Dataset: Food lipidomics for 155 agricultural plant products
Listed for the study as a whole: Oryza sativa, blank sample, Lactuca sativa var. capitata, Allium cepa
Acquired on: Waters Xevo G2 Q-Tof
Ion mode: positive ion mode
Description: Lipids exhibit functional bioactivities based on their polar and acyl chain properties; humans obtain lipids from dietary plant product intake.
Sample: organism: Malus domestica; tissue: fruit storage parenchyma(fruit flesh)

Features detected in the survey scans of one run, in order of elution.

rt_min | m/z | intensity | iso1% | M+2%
9.41 | 301.221 | 3.3e2 | - | -
9.41 | 783.511 | 2.2e2 | - | -
9.42 | 125.107 | 7.7e2 | - | -
9.42 | 825.762 | 2.4e2 | - | -
9.42 | 1372.279 | 7.4e2 | 62 | -
9.42 | 722.678 | 6.6e2 | - | -
9.43 | 735.667 | 4.6e2 | - | -
9.43 | 1371.256 | 4.5e2 | - | -
9.43 | 720.664 | 4.2e2 | - | -
9.43 | 696.656 | 7.1e2 | - | -
9.43 | 427.381 | 5.6e2 | - | -
9.43 | 129.105 | 3.4e2 | - | -
9.43 | 905.843 | 2.7e2 | - | -
9.44 | 301.211 | 4.8e2 | - | -
9.44 | 1371.289 | 3.4e2 | - | -
9.44 | 824.723 | 2.1e2 | - | -
9.44 | 190.963 | 6.7e2 | - | -
9.44 | 737.685 | 6.2e2 | - | -
9.44 | 155.120 | 3.5e2 | - | -
9.45 | 279.157 | 5.3e2 | - | -
9.45 | 844.797 | 2.0e2 | 81 | -
9.45 | 824.764 | 2.8e2 | - | -
9.45 | 111.095 | 3.8e2 | - | -
9.45 | 904.851 | 2.8e2 | - | -
9.45 | 139.127 | 2.6e2 | - | -
9.46 | 149.024 | 7.2e2 | - | -
9.46 | 171.138 | 4.1e2 | - | -
9.46 | 737.670 | 3.2e2 | - | -
9.46 | 171.150 | 4.9e2 | - | -
9.46 | 699.608 | 2.3e2 | - | -
9.47 | 137.109 | 2.1e2 | - | -
9.47 | 156.138 | 3.3e2 | - | -
9.48 | 151.122 | 4.6e2 | - | -
9.48 | 838.785 | 2.4e2 | - | -
9.48 | 930.837 | 2.0e2 | - | -
9.48 | 735.678 | 5.4e2 | - | -
9.48 | 251.189 | 2.2e2 | - | -
9.48 | 866.829 | 2.2e2 | - | -
9.49 | 199.175 | 3.4e2 | - | -
9.49 | 930.851 | 2.6e2 | - | -
9.49 | 878.816 | 2.2e2 | - | -
9.49 | 867.829 | 2.1e2 | - | -
9.49 | 450.354 | 3.2e2 | - | -
9.49 | 183.154 | 3.2e2 | - | -
9.49 | 709.671 | 2.2e2 | - | -
9.50 | 852.810 | 3.5e2 | - | -
9.50 | 904.816 | 2.8e2 | - | -
9.50 | 171.155 | 2.4e2 | - | -
9.51 | 155.117 | 4.4e2 | - | -
9.51 | 129.103 | 3.6e2 | - | -
9.51 | 419.309 | 2.3e2 | - | -
9.51 | 301.213 | 6.6e2 | - | -
9.51 | 207.161 | 3.7e2 | - | -
9.51 | 695.662 | 5.2e2 | - | -
9.52 | 737.689 | 3.0e2 | - | -
9.52 | 1049.871 | 2.1e2 | - | -
9.53 | 156.142 | 2.3e2 | - | -
9.54 | 167.034 | 4.1e2 | - | -
9.54 | 545.503 | 3.2e2 | - | -
9.54 | 392.289 | 6.2e2 | - | -
9.54 | 183.150 | 5.3e2 | - | -
9.54 | 118.088 | 3.7e2 | - | -
9.54 | 338.344 | 2.5e2 | - | -
9.55 | 111.092 | 4.8e2 | - | -
9.55 | 1050.844 | 3.3e2 | - | -
9.55 | 450.353 | 2.7e2 | - | -
9.55 | 427.387 | 6.8e2 | - | -
9.56 | 1049.859 | 4.3e2 | - | -
9.56 | 153.136 | 3.6e2 | - | -
9.58 | 128.106 | 4.7e2 | - | -
9.58 | 158.155 | 3.0e2 | - | -
9.58 | 226.185 | 3.0e2 | - | -
9.59 | 301.218 | 4.7e2 | - | -
9.59 | 824.761 | 3.4e2 | - | -
9.59 | 397.378 | 2.7e2 | - | -
9.59 | 167.029 | 4.1e2 | - | -
9.59 | 1365.423 | 3.4e2 | - | -
9.59 | 111.087 | 2.7e2 | - | -
9.60 | 128.103 | 5.3e2 | - | -
9.60 | 301.209 | 4.3e2 | - | -
9.61 | 129.102 | 4.7e2 | - | -
9.61 | 1027.910 | 2.5e2 | - | -
9.61 | 985.894 | 3.5e2 | - | -
9.61 | 959.884 | 2.5e2 | - | -
9.61 | 1026.910 | 2.3e2 | - | -
9.62 | 999.921 | 6.0e2 | - | -
9.62 | 392.278 | 2.9e2 | - | -
9.62 | 958.868 | 7.3e2 | - | -
9.62 | 139.124 | 4.9e2 | - | -
9.62 | 279.160 | 3.2e2 | - | -
9.63 | 427.377 | 5.1e2 | - | -
9.63 | 338.337 | 4.8e2 | - | -
9.63 | 1364.418 | 3.0e2 | - | -
9.63 | 207.159 | 2.9e2 | - | -
9.63 | 1073.964 | 2.7e2 | - | -
9.64 | 997.905 | 7.4e2 | - | -
9.64 | 151.121 | 4.5e2 | - | -
9.64 | 961.812 | 2.6e2 | - | -
9.64 | 137.105 | 2.2e2 | - | -
9.64 | 392.289 | 6.6e2 | - | -
9.64 | 171.149 | 5.2e2 | - | -
9.64 | 151.124 | 4.3e2 | - | -
9.64 | 689.487 | 3.4e2 | - | -
9.65 | 188.956 | 7.1e2 | - | -
9.65 | 199.165 | 2.5e2 | - | -
9.65 | 139.122 | 6.4e2 | - | -
9.65 | 209.084 | 2.1e2 | - | -
9.66 | 338.344 | 3.8e2 | - | -
9.66 | 156.138 | 3.1e2 | - | -
9.66 | 279.165 | 2.5e2 | - | -
9.67 | 125.104 | 3.9e2 | - | -
9.67 | 419.310 | 2.4e2 | - | -
9.68 | 183.150 | 4.1e2 | - | -
9.68 | 880.835 | 2.2e2 | - | -
9.68 | 279.089 | 2.0e2 | - | -
9.68 | 114.087 | 4.7e2 | - | -
9.68 | 301.220 | 2.6e2 | - | -
9.68 | 1050.868 | 2.4e2 | - | -
9.68 | 251.129 | 2.3e2 | - | -
9.69 | 301.216 | 5.3e2 | - | -
9.69 | 185.116 | 2.5e2 | - | -
9.69 | 167.034 | 4.1e2 | - | -
9.69 | 125.108 | 3.7e2 | - | -
9.70 | 881.833 | 4.4e2 | - | -
9.70 | 142.121 | 3.6e2 | - | -
9.70 | 137.107 | 2.1e2 | - | -
9.71 | 1020.888 | 3.7e2 | - | -
9.72 | 279.152 | 2.4e2 | - | -
9.72 | 758.566 | 4.3e2 | - | -
9.72 | 111.091 | 4.0e2 | - | -
9.73 | 114.091 | 4.5e2 | - | -
9.74 | 716.507 | 4.2e2 | - | -
9.75 | 142.126 | 3.0e2 | - | -
9.75 | 206.154 | 2.6e2 | - | -
9.75 | 155.118 | 2.9e2 | - | -
9.75 | 1103.909 | 2.8e2 | - | -
9.76 | 1020.874 | 3.9e2 | 75 | -
9.76 | 171.149 | 4.1e2 | - | -
9.76 | 158.151 | 3.1e2 | - | -
9.76 | 251.181 | 2.0e2 | - | -
9.77 | 128.107 | 6.5e2 | - | -
9.77 | 690.501 | 2.5e2 | - | -
9.77 | 279.093 | 2.3e2 | - | -
9.78 | 170.156 | 4.0e2 | - | -
9.78 | 1078.906 | 2.5e2 | - | -
9.78 | 427.382 | 4.5e2 | - | -
9.79 | 1020.892 | 3.4e2 | - | -
9.79 | 392.283 | 3.3e2 | - | -
9.79 | 151.123 | 6.6e2 | - | -
9.79 | 190.960 | 5.8e2 | - | -
9.79 | 279.163 | 4.5e2 | - | -
9.79 | 171.143 | 3.7e2 | - | -
9.79 | 279.152 | 5.8e2 | - | -
9.80 | 129.101 | 4.1e2 | - | -
9.80 | 139.124 | 3.9e2 | - | -
9.80 | 301.209 | 3.4e2 | - | -
9.80 | 199.171 | 3.1e2 | - | -
9.80 | 907.861 | 2.5e2 | - | -
9.81 | 137.105 | 4.7e2 | - | -
9.81 | 156.136 | 4.4e2 | - | -
9.81 | 880.823 | 3.0e2 | - | -
9.81 | 131.105 | 2.8e2 | - | -
9.82 | 970.860 | 3.9e2 | - | -
9.82 | 206.150 | 2.8e2 | - | -
9.82 | 207.168 | 2.2e2 | - | -
9.82 | 183.149 | 6.1e2 | - | -
9.82 | 147.935 | 5.3e2 | - | -
9.82 | 139.121 | 4.5e2 | - | -
9.83 | 392.295 | 3.2e2 | - | -
9.84 | 188.960 | 5.6e2 | - | -
9.84 | 183.146 | 3.6e2 | - | -
9.84 | 183.133 | 2.4e2 | - | -
9.84 | 237.113 | 3.6e2 | - | -
9.85 | 169.136 | 6.1e2 | - | -
9.85 | 301.222 | 3.2e2 | - | -
9.85 | 392.286 | 3.3e2 | - | -
9.85 | 219.168 | 2.9e2 | - | -
9.86 | 207.158 | 4.3e2 | - | -
9.86 | 219.175 | 2.9e2 | - | -
9.86 | 167.034 | 3.8e2 | - | -
9.86 | 796.720 | 2.0e2 | - | -
9.87 | 427.376 | 3.8e2 | - | -
9.87 | 111.089 | 3.3e2 | - | -
9.87 | 301.218 | 4.8e2 | - | -
9.87 | 183.152 | 3.8e2 | - | -
9.88 | 114.090 | 5.5e2 | - | -
9.88 | 129.099 | 3.2e2 | - | -
9.88 | 125.101 | 2.0e2 | - | -
9.89 | 906.850 | 5.6e2 | - | -
9.89 | 131.108 | 2.4e2 | - | -
9.89 | 158.151 | 2.3e2 | - | -
9.89 | 974.912 | 2.2e2 | - | -
9.89 | 427.383 | 3.0e2 | - | -
9.89 | 153.134 | 2.3e2 | - | -
9.89 | 125.106 | 5.1e2 | - | -
9.89 | 129.103 | 4.4e2 | - | -
9.91 | 149.023 | 7.4e2 | - | -
9.91 | 279.165 | 6.1e2 | - | -
9.91 | 199.171 | 2.9e2 | - | -
9.91 | 128.107 | 6.9e2 | - | -
9.91 | 1440.460 | 2.6e2 | - | -
9.92 | 199.165 | 3.2e2 | - | -
9.93 | 170.152 | 2.4e2 | - | -
9.93 | 894.844 | 2.1e2 | - | -
9.95 | 301.213 | 3.6e2 | - | -
9.95 | 171.151 | 4.7e2 | - | -
9.95 | 209.087 | 2.7e2 | - | -
9.96 | 207.156 | 2.9e2 | - | -
9.96 | 758.562 | 2.1e2 | - | -
9.96 | 155.114 | 3.7e2 | - | -
9.97 | 932.876 | 5.6e2 | - | -
9.97 | 142.124 | 2.2e2 | - | -
9.99 | 167.033 | 4.8e2 | - | -
9.99 | 228.197 | 2.3e2 | - | -
10.00 | 219.174 | 2.6e2 | - | -
10.00 | 217.107 | 2.2e2 | - | -
10.00 | 241.199 | 3.1e2 | - | -
10.00 | 301.204 | 2.2e2 | - | -
10.00 | 155.116 | 5.8e2 | - | -
10.00 | 392.281 | 3.3e2 | - | -
10.00 | 129.106 | 2.5e2 | - | -
10.01 | 149.026 | 6.3e2 | - | -
10.01 | 156.138 | 2.7e2 | - | -
10.01 | 836.769 | 2.3e2 | - | -
10.02 | 129.103 | 3.5e2 | - | -
10.02 | 199.170 | 2.7e2 | - | -
10.02 | 183.150 | 4.7e2 | - | -
10.03 | 301.218 | 4.1e2 | - | -
10.03 | 195.123 | 2.5e2 | - | -
10.04 | 279.159 | 2.6e2 | - | -
10.04 | 111.094 | 2.4e2 | - | -
10.04 | 155.119 | 2.9e2 | - | -
10.05 | 149.023 | 7.4e2 | - | -
10.05 | 114.090 | 2.3e2 | - | -
10.05 | 1077.891 | 2.8e2 | - | -
10.05 | 822.740 | 2.2e2 | - | -
10.06 | 427.377 | 5.4e2 | - | -
10.06 | 338.343 | 2.9e2 | - | -
10.06 | 156.139 | 2.7e2 | - | -
10.06 | 1058.996 | 7.1e2 | - | -
10.06 | 125.108 | 4.4e2 | - | -
10.06 | 158.157 | 2.1e2 | - | -
10.07 | 128.105 | 4.0e2 | - | -
10.07 | 137.108 | 3.0e2 | - | -
10.07 | 142.121 | 2.9e2 | - | -
10.07 | 139.112 | 2.2e2 | - | -
10.07 | 149.934 | 6.3e2 | - | -
10.07 | 139.125 | 5.7e2 | - | -
10.08 | 450.355 | 3.6e2 | - | -
10.08 | 392.285 | 3.4e2 | - | -
10.08 | 1060.008 | 5.2e2 | 23 | -
10.08 | 151.119 | 4.2e2 | - | -
10.08 | 688.505 | 2.5e2 | - | -
10.08 | 217.104 | 2.2e2 | - | -
10.09 | 782.570 | 5.7e2 | - | -
10.09 | 279.155 | 3.8e2 | - | -
10.09 | 1150.880 | 3.2e2 | - | -
10.09 | 920.845 | 2.5e2 | - | -
10.09 | 758.576 | 2.1e2 | - | -
10.10 | 151.127 | 4.1e2 | - | -
10.10 | 984.890 | 3.8e2 | - | -
10.10 | 142.123 | 3.5e2 | - | -
10.10 | 167.036 | 4.0e2 | - | -
10.10 | 1061.004 | 3.2e2 | - | -
10.10 | 338.342 | 3.6e2 | - | -
10.11 | 128.107 | 5.6e2 | - | -
10.11 | 984.937 | 3.9e2 | - | -
10.11 | 139.124 | 2.8e2 | - | -
10.12 | 1059.018 | 5.4e2 | - | -
10.12 | 158.153 | 2.5e2 | - | -
10.12 | 206.156 | 2.3e2 | - | -
10.13 | 985.889 | 5.6e2 | - | -
10.13 | 171.152 | 3.7e2 | - | -
10.13 | 114.091 | 2.7e2 | - | -
10.13 | 156.139 | 2.3e2 | - | -
10.13 | 403.239 | 2.1e2 | - | -
10.13 | 209.079 | 2.6e2 | - | -
10.14 | 338.333 | 2.4e2 | - | -
10.14 | 1077.883 | 2.3e2 | - | -
10.14 | 279.155 | 3.0e2 | - | -
10.15 | 129.104 | 4.9e2 | - | -
10.15 | 151.122 | 4.9e2 | - | -
10.17 | 171.147 | 4.0e2 | - | -
10.17 | 155.117 | 3.1e2 | - | -
10.17 | 137.109 | 2.6e2 | - | -
10.17 | 167.032 | 3.0e2 | - | -
10.17 | 1059.001 | 2.4e2 | - | -
10.18 | 139.125 | 3.0e2 | - | -
10.18 | 413.270 | 2.4e2 | - | -
10.19 | 427.382 | 2.8e2 | - | -
10.20 | 125.108 | 6.2e2 | - | -
10.20 | 207.163 | 2.4e2 | - | -
10.20 | 188.958 | 7.4e2 | - | -
10.20 | 158.156 | 2.2e2 | - | -
10.21 | 114.093 | 2.5e2 | - | -
10.22 | 128.105 | 6.6e2 | - | -
10.22 | 137.107 | 2.8e2 | - | -
10.22 | 279.166 | 4.9e2 | - | -
10.23 | 198.164 | 3.0e2 | - | -
10.24 | 125.100 | 5.7e2 | - | -
10.24 | 301.213 | 4.3e2 | - | -
10.24 | 207.158 | 5.6e2 | - | -
10.25 | 952.838 | 3.9e2 | - | -
10.25 | 155.118 | 3.3e2 | - | -
10.25 | 279.160 | 3.2e2 | - | -
10.25 | 1039.710 | 2.7e2 | - | -
10.25 | 199.169 | 2.4e2 | - | -
10.25 | 427.380 | 4.7e2 | - | -
10.25 | 991.837 | 2.9e2 | - | -
10.26 | 338.343 | 4.7e2 | - | -
10.26 | 211.131 | 2.3e2 | - | -
10.26 | 909.843 | 5.7e2 | - | -
10.26 | 992.844 | 4.7e2 | - | -
10.26 | 796.743 | 2.1e2 | - | -
10.27 | 950.861 | 5.9e2 | - | -
10.27 | 129.101 | 5.1e2 | - | -
10.27 | 992.879 | 3.6e2 | - | -
10.27 | 993.855 | 6.1e2 | - | -
10.29 | 519.300 | 6.1e2 | - | -
10.29 | 188.957 | 5.5e2 | - | -
10.29 | 758.571 | 2.6e2 | - | -
10.29 | 137.110 | 2.3e2 | - | -
10.29 | 190.956 | 6.9e2 | - | -
10.29 | 199.173 | 3.0e2 | - | -
10.29 | 991.864 | 2.9e2 | - | -
10.29 | 952.822 | 2.5e2 | - | -
10.30 | 992.858 | 3.0e2 | 60 | -
10.30 | 167.030 | 5.5e2 | - | -
10.30 | 155.113 | 3.5e2 | - | -
10.31 | 171.150 | 5.7e2 | - | -
10.31 | 338.335 | 2.9e2 | - | -
10.31 | 207.147 | 2.3e2 | - | -
10.31 | 934.876 | 2.3e2 | - | -
10.32 | 338.345 | 3.2e2 | - | -
10.32 | 156.110 | 2.4e2 | - | -
10.32 | 714.510 | 3.0e2 | - | -
10.32 | 142.124 | 2.9e2 | - | -
10.33 | 371.314 | 2.4e2 | - | -
10.33 | 129.104 | 2.4e2 | - | -
10.34 | 149.025 | 6.6e2 | - | -
10.34 | 450.370 | 2.2e2 | - | -
10.34 | 936.895 | 2.2e2 | - | -
10.34 | 183.104 | 2.1e2 | - | -
10.35 | 139.122 | 2.4e2 | - | -
10.35 | 170.153 | 2.0e2 | - | -
10.35 | 450.352 | 4.3e2 | - | -
10.35 | 199.170 | 2.8e2 | - | -
10.36 | 114.092 | 3.2e2 | - | -
10.36 | 142.121 | 2.7e2 | - | -
10.36 | 125.108 | 4.5e2 | - | -
10.36 | 934.862 | 2.8e2 | - | -
10.37 | 158.154 | 3.6e2 | - | -
10.37 | 128.108 | 6.5e2 | - | -
10.38 | 163.135 | 4.5e2 | - | -
10.38 | 167.038 | 2.9e2 | - | -
10.38 | 338.337 | 2.6e2 | - | -
10.39 | 167.033 | 6.0e2 | - | -
10.39 | 194.119 | 2.2e2 | - | -
10.39 | 151.124 | 4.9e2 | - | -
10.39 | 338.343 | 4.8e2 | - | -
10.39 | 392.292 | 4.3e2 | - | -
10.39 | 137.106 | 3.9e2 | - | -
10.39 | 199.171 | 3.7e2 | - | -
10.40 | 171.153 | 4.4e2 | - | -
10.40 | 183.153 | 3.3e2 | - | -
10.40 | 156.139 | 2.8e2 | - | -
10.41 | 151.120 | 5.9e2 | - | -
10.42 | 131.034 | 2.7e2 | - | -
10.42 | 450.353 | 4.9e2 | 30 | -
10.42 | 217.106 | 2.7e2 | - | -
10.42 | 125.102 | 2.4e2 | - | -
10.43 | 165.142 | 2.8e2 | - | -
10.43 | 338.348 | 2.5e2 | - | -
10.44 | 139.125 | 4.4e2 | - | -
10.44 | 922.861 | 2.8e2 | - | -
10.44 | 158.149 | 5.7e2 | - | -
10.45 | 301.213 | 4.2e2 | - | -
10.46 | 183.148 | 5.0e2 | - | -
10.46 | 114.092 | 3.8e2 | - | -
10.46 | 111.092 | 3.3e2 | - | -
10.47 | 129.102 | 4.3e2 | - | -
10.47 | 207.158 | 2.7e2 | - | -
10.47 | 171.147 | 4.6e2 | - | -
10.47 | 690.521 | 3.2e2 | - | -
10.47 | 156.110 | 2.9e2 | - | -
10.47 | 137.106 | 2.6e2 | - | -
10.48 | 125.107 | 3.5e2 | - | -
10.48 | 758.572 | 2.3e2 | - | -
10.49 | 301.219 | 4.1e2 | - | -
10.49 | 128.109 | 5.8e2 | - | -
10.50 | 279.163 | 3.2e2 | - | -
10.50 | 371.325 | 2.4e2 | - | -
10.50 | 156.143 | 2.2e2 | - | -
10.50 | 392.282 | 4.2e2 | - | -
10.51 | 427.379 | 4.1e2 | - | -
10.51 | 199.175 | 2.3e2 | - | -
10.51 | 137.107 | 3.3e2 | - | -
10.53 | 167.035 | 4.5e2 | - | -
10.53 | 392.292 | 3.7e2 | - | -
10.53 | 209.087 | 2.2e2 | - | -
